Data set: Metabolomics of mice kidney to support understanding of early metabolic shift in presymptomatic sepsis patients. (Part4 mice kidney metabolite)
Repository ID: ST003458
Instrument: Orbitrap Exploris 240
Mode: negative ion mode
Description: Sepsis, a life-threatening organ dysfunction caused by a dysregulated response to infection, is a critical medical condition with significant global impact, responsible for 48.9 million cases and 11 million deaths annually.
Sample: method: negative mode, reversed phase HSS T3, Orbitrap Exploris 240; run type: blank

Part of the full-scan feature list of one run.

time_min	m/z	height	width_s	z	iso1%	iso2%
13.32	342.854	4.5e4	265	-	-	-
13.32	544.819	4.4e4	43	-	-	-
13.32	232.840	3.3e4	10	-	-	-
13.32	206.855	3.3e4	27	-	-	-
13.32	218.868	2.9e4	8	-	-	-
13.32	100.953	2.8e4	5	-	-	-
13.32	324.908	2.7e4	9	-	-	-
13.32	209.928	2.5e4	7	-	-	-
13.33	462.878	6.9e4	7	-	-	-
13.33	624.755	4.7e4	28	-	-	-
13.33	270.971	4.7e4	86	-	-	-
13.33	324.835	4.0e4	51	-	-	-
13.33	330.899	3.5e4	11	-	-	-
13.33	327.831	3.5e4	5	-	-	-
13.33	168.836	2.9e4	27	-	-	-
13.34	358.841	5.8e4	76	-	-	-
13.34	305.870	4.0e4	39	-	-	-
13.34	130.940	3.6e4	24	-	-	-
13.34	191.843	2.8e4	5	-	-	-
13.36	223.901	1.0e5	5	-	-	-
13.36	778.711	3.9e4	5	-	-	-
13.36	115.903	3.1e4	21	-	-	-
13.36	553.876	2.9e4	7	-	-	-
13.36	99.962	2.6e4	3	-	-	-
13.37	339.807	3.3e4	15	-	-	-
13.37	342.824	2.9e4	13	-	-	-
13.37	728.812	2.8e4	6	-	-	-
13.38	102.957	3.2e4	4	-	-	-
13.38	454.135	2.9e4	7	-	-	-
13.38	136.872	2.9e4	7	-	-	-
13.38	500.784	2.8e4	3	-	-	-
13.39	231.871	3.4e4	5	-	-	-
13.39	75.009	3.1e4	4	-	-	-
13.39	188.888	2.8e4	9	-	-	-
13.40	297.864	2.6e4	8	-	-	-
13.41	304.914	5.2e4	23	-	-	-
13.41	162.934	3.6e4	13	-	-	-
13.41	466.795	3.4e4	12	-	-	-
13.41	294.880	3.3e4	14	-	-	-
13.41	204.974	2.7e4	6	-	-	-
13.42	166.994	3.6e4	26	-	-	-
13.42	250.884	3.2e4	7	-	-	-
13.42	617.768	2.6e4	8	-	-	-
13.43	223.901	9.8e4	7	-	-	-
13.43	306.908	3.4e4	10	-	-	-
13.43	754.739	3.1e4	9	-	-	-
13.43	176.949	2.9e4	5	-	-	-
13.44	619.767	4.0e4	8	-	-	-
13.44	327.906	3.8e4	23	-	-	-
13.44	325.907	3.7e4	32	-	-	-
13.44	594.838	3.4e4	45	-	-	-
13.44	227.901	3.3e4	43	-	-	-
13.44	199.887	3.0e4	14	-	-	-
13.44	159.947	2.7e4	7	-	-	-
13.44	517.779	2.6e4	9	-	-	-
13.44	191.937	2.4e4	12	-	-	-
13.45	367.877	3.1e4	14	-	-	-
13.45	116.921	3.0e4	4	-	-	-
13.45	206.979	2.8e4	23	-	-	-
13.46	357.922	4.1e4	10	-	-	-
13.46	232.840	3.1e4	5	-	-	-
13.46	641.777	2.8e4	5	-	-	-
13.46	679.704	2.8e4	5	-	-	-
13.48	738.767	4.4e4	16	-	-	-
13.48	644.850	3.6e4	21	-	-	-
13.48	414.851	3.6e4	12	-	-	-
13.48	210.916	3.0e4	9	-	-	-
13.48	159.860	2.7e4	5	-	-	-
13.49	191.843	2.6e4	3	-	-	-
13.50	489.826	4.2e4	48	-	-	-
13.50	327.831	3.1e4	9	-	-	-
13.50	89.941	2.9e4	12	-	-	-
13.50	394.817	2.5e4	7	-	-	-
13.51	223.902	1.1e5	13	-	-	-
13.51	219.951	1.0e5	5	-	-	-
13.51	622.707	4.8e4	92	-	-	-
13.51	266.919	3.4e4	9	-	-	-
13.51	579.813	3.3e4	9	-	-	-
13.51	402.851	2.4e4	7	-	-	-
13.52	321.872	3.3e4	20	-	-	-
13.52	754.740	3.1e4	5	-	-	-
13.52	669.749	2.8e4	6	-	-	-
13.53	611.717	3.3e4	11	-	-	-
13.53	274.960	3.3e4	6	-	-	-
13.53	75.009	2.8e4	6	-	-	-
13.53	102.957	2.7e4	7	-	-	-
13.53	99.962	2.7e4	4	-	-	-
13.53	147.942	2.6e4	6	-	-	-
13.54	349.867	5.2e4	36	-	-	-
13.54	624.755	4.3e4	21	-	-	-
13.54	256.920	3.1e4	13	-	-	-
13.54	464.803	2.7e4	14	-	-	-
13.55	462.878	6.5e4	7	-	-	-
13.55	384.874	4.0e4	4	-	-	-
13.55	209.919	3.9e4	9	-	-	-
13.55	151.884	3.9e4	18	-	-	-
13.55	497.813	2.9e4	7	-	-	-
13.55	187.889	2.5e4	13	-	-	-
13.56	251.938	4.2e4	53	-	-	-
13.56	619.766	3.9e4	7	-	-	-
